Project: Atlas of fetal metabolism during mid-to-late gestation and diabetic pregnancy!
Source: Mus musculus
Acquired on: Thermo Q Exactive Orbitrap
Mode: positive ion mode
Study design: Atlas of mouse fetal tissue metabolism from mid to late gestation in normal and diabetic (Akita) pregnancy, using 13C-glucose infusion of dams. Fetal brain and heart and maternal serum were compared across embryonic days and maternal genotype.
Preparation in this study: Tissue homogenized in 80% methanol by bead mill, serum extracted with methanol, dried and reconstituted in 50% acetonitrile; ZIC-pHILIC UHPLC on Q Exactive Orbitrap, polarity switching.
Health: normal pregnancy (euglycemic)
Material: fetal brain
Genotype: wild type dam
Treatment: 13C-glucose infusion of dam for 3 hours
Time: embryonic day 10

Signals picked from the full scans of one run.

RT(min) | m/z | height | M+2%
7.80 | 222.1072 | 4.3e4 | -
7.80 | 657.2734 | 3.5e4 | -
7.80 | 104.0428 | 3.5e4 | -
7.80 | 201.0538 | 2.7e4 | -
7.80 | 118.0884 | 2.0e4 | -
7.85 | 87.0445 | 1.2e5 | -
7.85 | 519.1778 | 1.1e5 | -
7.85 | 86.0605 | 9.8e4 | -
7.85 | 98.9827 | 9.4e4 | -
7.85 | 233.0764 | 9.0e4 | -
7.85 | 331.0687 | 8.5e4 | -
7.85 | 360.1497 | 8.4e4 | -
7.85 | 616.1733 | 6.7e4 | -
7.85 | 330.1420 | 6.1e4 | -
7.85 | 265.0233 | 6.0e4 | -
7.85 | 163.1326 | 4.6e4 | -
7.85 | 291.0842 | 4.3e4 | -
7.90 | 294.0942 | 1.6e5 | -
7.90 | 513.1385 | 1.6e5 | -
7.90 | 359.1474 | 1.3e5 | -
7.90 | 238.0446 | 9.4e4 | -
7.90 | 109.0602 | 7.5e4 | -
7.95 | 148.0539 | 2.2e5 | -
7.95 | 184.1127 | 2.1e5 | -
7.95 | 102.0552 | 2.0e5 | -
7.95 | 148.0395 | 1.1e5 | -
7.95 | 471.1402 | 9.1e4 | -
7.95 | 148.0359 | 7.5e4 | -
7.95 | 71.0725 | 6.4e4 | -
7.95 | 103.0586 | 5.2e4 | -
7.95 | 377.1495 | 5.1e4 | -
7.95 | 80.9730 | 4.9e4 | -
7.95 | 150.0186 | 4.7e4 | -
7.95 | 264.0538 | 4.6e4 | -
8.00 | 578.2260 | 2.5e5 | -
8.00 | 367.0610 | 1.4e5 | -
8.00 | 86.0959 | 1.2e5 | -
8.00 | 421.1101 | 1.0e5 | -
8.00 | 339.1072 | 7.2e4 | -
8.00 | 90.0918 | 3.8e4 | -
